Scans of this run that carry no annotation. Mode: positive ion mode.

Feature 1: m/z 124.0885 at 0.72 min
(84.044,5);
(100.073,5);
(102.967,6);
(107.066,9);
(110.005,9);
(114.024,11);
(120.031,6);
(124.087,100)

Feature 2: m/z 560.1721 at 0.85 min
(83.085,10);
(113.898,6);
(122.094,24);
(177.007,4);
(197.087,6);
(202.052,100);
(203.048,5);
(220.062,19);
(222.057,5);
(227.095,4);
(238.074,5);
(254.045,4);
(346.077,5);
(381.115,20);
(382.122,12);
(387.103,8);
(400.040,4);
(411.193,4)

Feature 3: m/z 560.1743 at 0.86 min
(119.971,9);
(122.092,26);
(131.053,11);
(138.999,8);
(197.097,16);
(197.126,8);
(202.051,100);
(203.050,15);
(204.054,11);
(220.061,37);
(269.990,9);
(301.150,12);
(311.067,9);
(332.999,10);
(346.067,8);
(381.113,39);
(391.801,10);
(524.055,9)

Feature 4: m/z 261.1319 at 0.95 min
(83.086,7);
(86.096,8);
(105.032,6);
(128.072,8);
(159.024,5);
(169.075,8);
(187.093,11);
(207.011,10);
(216.086,6);
(232.111,7);
(237.019,8);
(261.130,100)

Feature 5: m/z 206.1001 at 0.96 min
(77.039,4);
(82.027,3);
(102.970,3);
(105.028,4);
(116.075,3);
(118.051,5);
(132.080,9);
(136.927,3);
(144.081,14);
(146.058,21);
(148.064,4);
(154.932,4);
(159.093,10);
(170.965,3);
(177.017,4);
(181.947,5);
(188.070,100);
(189.076,4)

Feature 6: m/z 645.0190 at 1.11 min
(218.880,59);
(242.857,61);
(279.025,59);
(337.102,68);
(352.980,93);
(405.444,73);
(433.518,90);
(437.412,68);
(455.686,83);
(476.841,61);
(561.941,68);
(566.112,66);
(566.762,78);
(582.812,95);
(596.946,63);
(598.825,68);
(599.559,61);
(645.012,100)

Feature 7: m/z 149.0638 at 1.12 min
(84.960,15);
(105.036,91);
(113.966,21);
(122.021,40);
(126.999,23);
(130.966,22);
(132.004,100);
(136.020,25);
(138.950,35);
(146.032,26)

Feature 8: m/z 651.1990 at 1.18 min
(233.022,6);
(337.035,10);
(337.105,100);
(338.054,5);
(338.110,35);
(339.118,5);
(355.117,5);
(391.101,6);
(411.358,6);
(423.864,6);
(461.879,9);
(470.550,5);
(499.982,7);
(520.969,8);
(551.939,6);
(587.473,5);
(602.987,6);
(603.397,6)

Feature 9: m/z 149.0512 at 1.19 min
(84.044,15);
(104.017,32);
(105.032,100);
(106.034,32);
(110.037,32);
(115.114,14);
(124.999,34);
(126.011,18);
(132.002,36);
(132.105,19);
(137.041,22);
(145.996,24)

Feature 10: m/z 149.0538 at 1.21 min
(80.995,25);
(95.048,35);
(97.992,55);
(102.050,24);
(105.033,100);
(106.022,55);
(121.028,24);
(123.075,26);
(125.037,24);
(128.016,31);
(132.101,37)

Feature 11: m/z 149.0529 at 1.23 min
(77.037,15);
(80.993,18);
(81.033,17);
(84.044,25);
(88.952,14);
(97.008,18);
(105.033,100);
(122.018,12);
(126.022,21);
(131.997,27);
(133.057,28)

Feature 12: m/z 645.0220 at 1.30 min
(173.018,71);
(228.906,53);
(279.041,53);
(301.150,62);
(337.104,93);
(342.169,76);
(427.298,53);
(441.430,51);
(451.690,73);
(451.989,60);
(492.482,100);
(495.232,51);
(515.515,60);
(525.601,51);
(591.476,51);
(599.915,82);
(610.288,51);
(641.527,62)

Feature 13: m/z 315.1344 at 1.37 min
(105.034,11);
(106.039,3);
(115.962,2);
(116.982,2);
(117.066,2);
(121.100,2);
(125.035,3);
(133.084,2);
(136.006,2);
(149.060,100);
(150.062,12);
(153.048,3);
(170.965,2);
(201.123,3);
(257.231,2);
(267.030,2);
(273.071,3);
(290.986,3)

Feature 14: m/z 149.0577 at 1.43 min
(105.033,100);
(113.973,25);
(119.019,25);
(122.017,16);
(124.991,10);
(126.970,10)

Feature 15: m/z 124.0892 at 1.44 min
(106.976,5);
(113.963,7);
(124.087,100)

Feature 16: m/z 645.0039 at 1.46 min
(144.067,22);
(183.034,18);
(239.928,22);
(297.009,26);
(336.169,18);
(337.105,18);
(375.008,35);
(384.043,28);
(424.905,35);
(424.949,22);
(443.237,18);
(487.923,22);
(488.517,22);
(551.022,26);
(552.868,19);
(563.014,23);
(597.666,41);
(645.007,100)

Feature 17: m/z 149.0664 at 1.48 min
(77.038,34);
(84.959,31);
(99.004,25);
(105.034,100);
(114.026,48);
(120.970,52);
(123.003,32);
(125.978,31);
(126.998,34);
(130.046,24);
(130.092,45);
(147.001,38);
(147.037,31)

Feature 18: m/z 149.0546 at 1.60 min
(78.993,23);
(105.030,100);
(132.005,30);
(134.941,25);
(136.997,48)

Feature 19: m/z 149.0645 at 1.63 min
(105.035,100);
(106.027,20);
(107.063,20);
(131.950,12);
(132.002,21)

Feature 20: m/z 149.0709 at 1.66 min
(80.046,21);
(85.028,36);
(95.046,29);
(104.005,30);
(105.006,36);
(105.035,100);
(113.966,20);
(130.101,28);
(132.000,45);
(132.101,27);
(138.034,28);
(146.984,38)

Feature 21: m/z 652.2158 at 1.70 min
(189.079,5);
(274.753,7);
(282.005,5);
(337.104,100);
(338.106,24);
(339.107,13);
(393.033,4);
(417.436,5);
(419.151,4);
(436.323,6);
(459.867,4);
(473.538,5);
(490.482,7);
(499.228,5);
(512.988,7);
(516.960,4);
(562.959,4);
(578.969,5)

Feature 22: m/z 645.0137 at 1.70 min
(307.108,51);
(309.001,68);
(331.884,57);
(342.920,51);
(365.148,68);
(376.413,49);
(399.944,60);
(429.969,100);
(434.066,49);
(434.496,64);
(471.001,62);
(494.909,68);
(498.962,55);
(532.046,62);
(547.372,55);
(559.621,60);
(562.544,83);
(643.177,74)

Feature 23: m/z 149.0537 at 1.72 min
(81.034,10);
(89.061,10);
(105.035,100);
(122.021,11);
(126.976,13)

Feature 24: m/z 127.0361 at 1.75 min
(84.046,16);
(84.960,100);
(97.008,16);
(100.073,14);
(102.952,15);
(117.946,21);
(117.984,16)

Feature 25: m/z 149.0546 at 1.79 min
(88.076,30);
(91.055,20);
(105.034,100);
(122.020,26);
(132.011,27)

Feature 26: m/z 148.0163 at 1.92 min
(84.958,32);
(104.046,28);
(105.033,100);
(115.969,22);
(118.939,19);
(130.009,16);
(130.087,28);
(131.930,22);
(135.030,29);
(148.019,47)

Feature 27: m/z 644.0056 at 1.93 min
(187.071,11);
(216.966,10);
(219.021,10);
(290.972,10);
(337.113,9);
(351.833,13);
(365.143,10);
(372.916,9);
(400.917,9);
(454.973,10);
(476.563,9);
(479.129,9);
(511.376,10);
(566.962,11);
(589.374,16);
(640.663,11);
(641.515,12);
(644.009,100)

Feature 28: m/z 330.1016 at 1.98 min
(98.062,8);
(120.082,18);
(126.012,21);
(132.022,7);
(133.050,9);
(134.999,7);
(147.115,7);
(149.019,9);
(149.060,100);
(166.031,28);
(168.034,8);
(199.068,8);
(232.049,8);
(243.126,12);
(250.143,15);
(306.183,8);
(318.064,12);
(330.101,37)

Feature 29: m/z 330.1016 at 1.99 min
(85.029,18);
(126.015,8);
(129.056,8);
(131.031,7);
(139.020,22);
(147.078,9);
(149.060,100);
(150.067,11);
(166.032,51);
(177.061,6);
(184.043,11);
(185.173,7);
(201.123,9);
(223.049,7);
(236.157,7);
(299.947,7);
(306.094,7);
(330.098,44)

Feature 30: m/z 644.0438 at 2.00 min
(137.056,62);
(163.084,84);
(241.077,64);
(299.292,54);
(303.041,54);
(341.905,66);
(418.004,80);
(430.461,70);
(433.461,58);
(450.706,100);
(483.885,66);
(484.460,56);
(493.964,54);
(502.969,64);
(506.681,60);
(569.173,82);
(596.751,84);
(630.730,80)

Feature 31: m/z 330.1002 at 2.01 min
(85.017,6);
(85.030,7);
(86.096,8);
(111.032,7);
(129.056,22);
(149.005,7);
(149.060,100);
(166.031,31);
(172.084,7);
(173.124,8);
(209.035,7);
(232.878,6);
(247.915,7);
(251.984,12);
(260.043,7);
(262.093,7);
(267.983,8);
(330.099,25)

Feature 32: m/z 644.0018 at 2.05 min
(137.056,71);
(173.028,73);
(254.102,59);
(291.018,63);
(311.049,93);
(389.937,83);
(393.945,76);
(424.150,59);
(428.418,59);
(471.151,71);
(476.304,68);
(493.145,68);
(498.449,59);
(517.431,63);
(550.947,100);
(571.170,59);
(586.845,71);
(617.793,56)

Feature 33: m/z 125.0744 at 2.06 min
(84.960,100);
(102.971,49);
(120.980,33)

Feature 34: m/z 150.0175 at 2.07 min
(90.906,19);
(105.034,20);
(119.017,44);
(126.999,31);
(127.854,32);
(128.018,27);
(132.100,31);
(133.039,28);
(150.019,100)

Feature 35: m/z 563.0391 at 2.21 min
(159.017,5);
(263.132,4);
(271.031,16);
(292.960,5);
(293.014,100);
(293.133,5);
(294.015,7);
(295.010,11);
(311.021,6);
(344.997,5);
(345.358,4);
(349.975,4);
(364.010,5);
(399.081,4);
(417.998,5);
(435.493,4);
(441.204,4);
(458.340,5)

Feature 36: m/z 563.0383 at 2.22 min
(120.983,13);
(291.008,14);
(293.012,100);
(294.012,18);
(295.014,15);
(363.005,13);
(383.955,9);
(387.044,13);
(394.841,9);
(406.197,9);
(415.730,10);
(415.966,9);
(473.856,11);
(484.084,11);
(502.212,11);
(507.983,10);
(521.955,10);
(526.879,10)

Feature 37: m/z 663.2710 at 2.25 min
(126.056,14);
(234.985,12);
(255.099,10);
(330.998,9);
(343.127,100);
(344.137,17);
(345.067,10);
(357.987,8);
(359.243,9);
(366.369,8);
(374.443,8);
(526.897,10);
(539.204,10);
(596.850,9);
(601.075,9);
(622.032,11);
(632.836,14);
(661.158,9)

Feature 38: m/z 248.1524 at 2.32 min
(84.080,11);
(118.088,9);
(119.049,9);
(124.089,7);
(129.138,18);
(147.084,10);
(155.118,47);
(169.096,8);
(178.084,7);
(182.075,10);
(204.057,11);
(225.090,100);
(226.096,19);
(227.149,18);
(229.202,60);
(230.199,12);
(240.143,8);
(248.151,58)

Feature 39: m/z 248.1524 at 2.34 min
(91.054,11);
(112.112,12);
(113.072,9);
(118.088,27);
(119.047,8);
(120.057,9);
(129.139,8);
(131.046,11);
(155.118,52);
(156.122,10);
(199.081,8);
(207.081,8);
(212.176,8);
(225.090,100);
(226.097,11);
(229.201,58);
(230.203,13);
(248.151,96)

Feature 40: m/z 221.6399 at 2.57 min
(107.048,100);
(109.015,8);
(121.065,18);
(124.956,8);
(128.989,8);
(152.026,7);
(168.125,8);
(177.000,7);
(181.872,8);
(193.160,10);
(199.072,10);
(204.089,7);
(206.120,75);
(207.058,10);
(212.009,9);
(217.087,9);
(218.959,8);
(219.015,11)

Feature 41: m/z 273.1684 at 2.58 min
(105.050,9);
(106.065,9);
(136.995,6);
(138.058,6);
(140.116,8);
(148.088,7);
(150.092,10);
(171.089,9);
(176.934,6);
(177.022,6);
(192.034,5);
(198.111,6);
(213.148,7);
(230.147,7);
(242.013,7);
(250.938,11);
(254.936,7);
(273.169,100)

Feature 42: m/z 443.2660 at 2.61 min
(107.045,6);
(147.046,9);
(148.047,8);
(149.063,6);
(205.133,21);
(206.118,100);
(207.119,27);
(223.142,14);
(228.059,9);
(236.055,6);
(277.187,14);
(279.214,6);
(289.084,12);
(294.219,18);
(363.094,9);
(372.279,6);
(425.253,9);
(440.257,12)

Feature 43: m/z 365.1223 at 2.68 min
(150.083,47);
(166.072,68);
(177.023,47);
(183.097,66);
(201.007,55);
(207.105,50);
(235.959,60);
(241.096,66);
(263.082,84);
(267.104,100);
(305.257,60);
(315.126,53);
(315.147,47);
(315.966,47);
(317.057,63);
(321.193,53);
(333.058,97);
(334.066,95)

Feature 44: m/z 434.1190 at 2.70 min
(283.058,44);
(284.069,37);
(285.082,11);
(297.083,15);
(313.070,100);
(319.013,11);
(323.086,12);
(337.075,16);
(343.079,10);
(355.431,10);
(367.080,19);
(379.090,16);
(380.087,11);
(397.015,11);
(397.088,38);
(415.101,19);
(416.110,15);
(434.121,48)

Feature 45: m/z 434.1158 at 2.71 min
(169.957,15);
(175.084,11);
(182.102,11);
(187.974,11);
(243.031,15);
(255.074,16);
(256.065,14);
(271.067,11);
(283.059,34);
(284.068,53);
(295.060,20);
(313.073,100);
(336.062,11);
(337.065,16);
(397.090,58);
(415.102,12);
(416.105,18);
(434.114,30)

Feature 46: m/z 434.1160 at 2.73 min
(147.037,9);
(199.068,9);
(231.113,10);
(283.066,20);
(284.070,20);
(295.059,11);
(313.070,100);
(314.073,27);
(316.893,10);
(323.088,10);
(343.072,13);
(357.937,14);
(397.084,24);
(398.087,10);
(415.105,29);
(416.107,11);
(432.154,9);
(434.113,12)

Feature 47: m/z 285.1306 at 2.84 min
(97.991,5);
(115.085,5);
(117.002,5);
(123.045,8);
(145.048,5);
(152.057,6);
(153.976,4);
(177.133,5);
(219.082,10);
(237.038,6);
(245.156,4);
(248.041,5);
(264.164,5);
(265.027,5);
(265.091,5);
(272.118,4);
(274.133,5);
(285.133,100)

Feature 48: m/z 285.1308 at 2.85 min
(107.048,9);
(112.078,5);
(113.060,5);
(129.089,6);
(134.984,6);
(201.997,6);
(202.038,8);
(203.043,7);
(210.899,6);
(217.039,6);
(219.048,10);
(222.144,10);
(242.999,5);
(246.063,6);
(263.082,7);
(265.257,9);
(267.118,5);
(285.133,100)

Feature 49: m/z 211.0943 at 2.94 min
(83.088,7);
(86.096,5);
(97.997,6);
(102.030,4);
(121.994,7);
(149.059,15);
(150.043,6);
(154.074,6);
(154.931,5);
(165.010,9);
(175.038,5);
(175.093,5);
(180.052,6);
(186.067,5);
(189.018,6);
(196.075,5);
(197.057,10);
(211.094,100)

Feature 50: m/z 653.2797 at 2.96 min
(217.090,6);
(241.108,4);
(263.075,4);
(273.120,4);
(281.110,4);
(301.121,7);
(337.104,100);
(338.112,16);
(363.054,4);
(383.423,5);
(433.315,6);
(434.830,4);
(565.216,5);
(617.263,7);
(619.200,4);
(635.271,10);
(637.288,5);
(651.312,6)

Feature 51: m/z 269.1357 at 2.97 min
(96.087,6);
(103.041,7);
(107.049,4);
(115.056,5);
(139.112,5);
(190.039,5);
(194.982,5);
(195.961,4);
(231.133,5);
(237.039,8);
(243.077,8);
(245.022,8);
(245.067,6);
(247.073,7);
(248.938,7);
(263.078,16);
(265.094,6);
(269.137,100)

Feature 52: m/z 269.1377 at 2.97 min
(113.060,4);
(117.035,4);
(141.094,7);
(171.995,5);
(191.077,4);
(197.021,4);
(215.021,6);
(216.966,5);
(222.144,6);
(233.085,6);
(237.036,5);
(245.063,10);
(246.082,7);
(251.096,6);
(258.097,5);
(260.024,4);
(263.090,5);
(269.138,100)

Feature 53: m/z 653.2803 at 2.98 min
(196.074,6);
(241.139,6);
(253.098,5);
(255.125,6);
(273.156,4);
(296.338,4);
(337.013,10);
(337.108,100);
(338.108,16);
(346.832,4);
(346.878,5);
(369.084,5);
(397.212,4);
(469.179,11);
(491.929,5);
(579.777,4);
(635.267,16);
(650.373,7)

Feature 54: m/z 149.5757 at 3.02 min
(105.034,100);
(108.990,16);
(123.082,18);
(130.963,12);
(132.003,25);
(146.044,15)

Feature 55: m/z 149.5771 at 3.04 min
(104.010,59);
(105.033,100);
(106.034,19);
(117.016,20);
(126.959,24);
(131.927,31);
(138.047,36)

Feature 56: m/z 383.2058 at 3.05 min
(140.070,20);
(161.005,9);
(178.057,9);
(184.088,10);
(201.120,12);
(212.034,11);
(214.135,9);
(258.122,19);
(259.131,84);
(260.131,73);
(270.931,9);
(310.880,10);
(322.177,11);
(360.031,10);
(361.245,14);
(372.893,12);
(381.142,10);
(383.207,100)

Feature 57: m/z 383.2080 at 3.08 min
(119.084,4);
(155.098,4);
(184.085,7);
(187.102,5);
(197.014,6);
(200.120,14);
(201.114,5);
(209.084,4);
(229.071,4);
(255.153,4);
(258.125,6);
(259.131,100);
(260.125,21);
(261.135,4);
(289.743,6);
(334.087,4);
(342.913,4);
(383.210,38)

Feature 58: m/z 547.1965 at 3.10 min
(88.042,2);
(105.023,2);
(138.132,3);
(145.036,2);
(233.078,10);
(234.083,2);
(288.055,2);
(335.166,2);
(337.104,100);
(338.109,25);
(339.122,2);
(440.043,3);
(464.972,3);
(465.537,2);
(474.269,2);
(502.950,3);
(544.227,2);
(545.267,5)

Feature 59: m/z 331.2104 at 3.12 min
(98.974,3);
(115.081,3);
(120.139,3);
(136.057,3);
(149.059,44);
(189.020,3);
(191.017,3);
(215.014,3);
(244.099,4);
(250.012,3);
(268.960,5);
(277.145,3);
(282.028,4);
(286.070,3);
(295.230,4);
(329.189,9);
(329.235,3);
(331.207,100)

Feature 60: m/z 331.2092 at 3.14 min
(93.070,2);
(135.065,3);
(142.946,2);
(149.060,48);
(150.061,2);
(174.120,2);
(180.043,2);
(205.051,2);
(205.077,2);
(206.154,2);
(211.068,2);
(215.992,3);
(247.083,2);
(261.120,2);
(281.973,2);
(329.193,6);
(329.238,2);
(331.209,100)

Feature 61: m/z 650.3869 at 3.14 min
(236.096,8);
(250.150,8);
(255.214,6);
(268.131,7);
(335.073,12);
(337.104,100);
(338.106,10);
(338.132,7);
(375.024,7);
(429.989,8);
(448.069,8);
(451.108,8);
(524.047,9);
(526.267,8);
(537.011,7);
(563.994,9);
(592.383,7);
(650.383,18)

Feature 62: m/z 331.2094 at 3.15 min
(97.103,2);
(105.033,5);
(134.060,2);
(149.058,38);
(150.060,3);
(157.069,2);
(157.895,2);
(186.147,2);
(213.065,2);
(217.079,2);
(235.020,2);
(247.034,2);
(262.051,3);
(269.046,2);
(284.118,2);
(313.101,2);
(329.194,10);
(331.209,100)

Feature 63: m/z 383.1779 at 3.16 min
(115.077,5);
(116.073,5);
(172.096,5);
(186.103,7);
(195.088,5);
(198.102,6);
(200.115,14);
(201.128,5);
(211.062,7);
(228.064,5);
(229.083,10);
(247.080,5);
(258.123,8);
(259.132,100);
(260.140,19);
(271.151,5);
(298.150,6);
(340.236,5)

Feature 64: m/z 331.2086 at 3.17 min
(105.034,5);
(121.093,3);
(149.060,45);
(150.061,3);
(154.015,3);
(159.075,5);
(219.022,4);
(227.992,4);
(231.014,4);
(243.022,5);
(269.017,3);
(293.063,3);
(313.112,4);
(316.147,3);
(319.103,4);
(329.028,3);
(329.187,12);
(331.209,100)

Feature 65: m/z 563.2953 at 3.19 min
(91.043,21);
(133.051,42);
(295.103,36);
(325.117,25);
(333.025,25);
(337.107,20);
(363.093,29);
(412.893,22);
(457.202,47);
(476.159,20);
(490.351,55);
(518.239,36);
(525.229,25);
(526.756,31);
(535.769,100);
(536.266,61);
(536.752,48);
(556.765,26)

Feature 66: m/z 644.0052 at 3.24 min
(230.082,9);
(239.008,9);
(281.021,10);
(331.147,9);
(358.965,11);
(359.020,10);
(406.052,9);
(430.682,9);
(469.093,9);
(488.067,9);
(538.610,12);
(544.366,12);
(547.257,14);
(548.096,10);
(557.107,10);
(573.650,9);
(641.238,10);
(644.010,100)

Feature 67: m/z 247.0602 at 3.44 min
(105.043,5);
(124.085,11);
(133.030,7);
(133.101,5);
(145.031,10);
(161.025,8);
(188.982,5);
(189.019,100);
(189.056,6);
(191.019,4);
(198.006,4);
(207.026,12);
(218.147,4);
(223.092,5);
(227.969,5);
(229.139,5);
(235.102,6);
(240.010,6)

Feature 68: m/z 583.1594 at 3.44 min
(112.081,8);
(126.054,10);
(269.043,100);
(270.053,13);
(278.161,9);
(336.081,7);
(337.071,10);
(337.104,51);
(338.105,10);
(366.043,10);
(393.387,8);
(432.220,11);
(471.980,8);
(479.385,8);
(508.193,8);
(510.442,9);
(562.978,8);
(572.357,9)

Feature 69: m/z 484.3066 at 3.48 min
(85.076,9);
(124.077,11);
(130.104,9);
(163.064,10);
(286.128,10);
(303.028,9);
(337.102,16);
(357.055,9);
(365.229,12);
(412.006,9);
(417.161,11);
(423.133,10);
(425.701,10);
(439.949,11);
(446.078,10);
(466.292,14);
(482.289,11);
(484.305,100)

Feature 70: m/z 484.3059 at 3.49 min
(188.142,3);
(194.119,5);
(220.126,3);
(233.145,3);
(234.151,3);
(270.893,3);
(337.101,4);
(350.222,2);
(363.155,3);
(404.962,3);
(411.291,3);
(435.524,3);
(439.017,3);
(439.852,3);
(463.177,3);
(465.127,3);
(466.297,5);
(484.307,100)

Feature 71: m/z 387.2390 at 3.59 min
(100.042,13);
(131.089,12);
(141.075,14);
(143.083,14);
(164.018,13);
(167.083,12);
(176.144,14);
(238.111,21);
(238.931,12);
(283.092,13);
(307.159,16);
(313.194,13);
(319.136,13);
(329.191,17);
(353.248,28);
(369.282,13);
(371.254,32);
(387.240,100)

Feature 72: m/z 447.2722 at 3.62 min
(131.075,7);
(133.103,6);
(159.063,7);
(160.991,8);
(181.079,7);
(225.189,7);
(280.911,7);
(303.053,8);
(332.895,8);
(355.965,7);
(364.976,8);
(393.167,8);
(400.107,13);
(411.800,13);
(435.147,8);
(444.992,7);
(445.084,7);
(447.269,100)

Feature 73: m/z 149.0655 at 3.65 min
(97.991,48);
(105.034,100);
(106.042,37);
(130.088,32);
(131.089,32);
(145.006,25)

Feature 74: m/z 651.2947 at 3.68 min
(187.058,6);
(192.107,9);
(198.999,7);
(204.089,11);
(214.063,7);
(288.127,6);
(337.103,100);
(338.110,20);
(339.111,9);
(395.032,9);
(402.202,6);
(414.286,6);
(467.351,8);
(480.062,7);
(563.117,6);
(621.289,9);
(623.066,7);
(632.377,6)

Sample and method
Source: Homo sapiens
Mass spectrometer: impact
Material: feces
Clinical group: healthy
Extract: ethanol-water (9:1)
Method: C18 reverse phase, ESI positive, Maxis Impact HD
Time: day 2
Study: Malawi Legume Study
Keywords: Stool, metabolomics
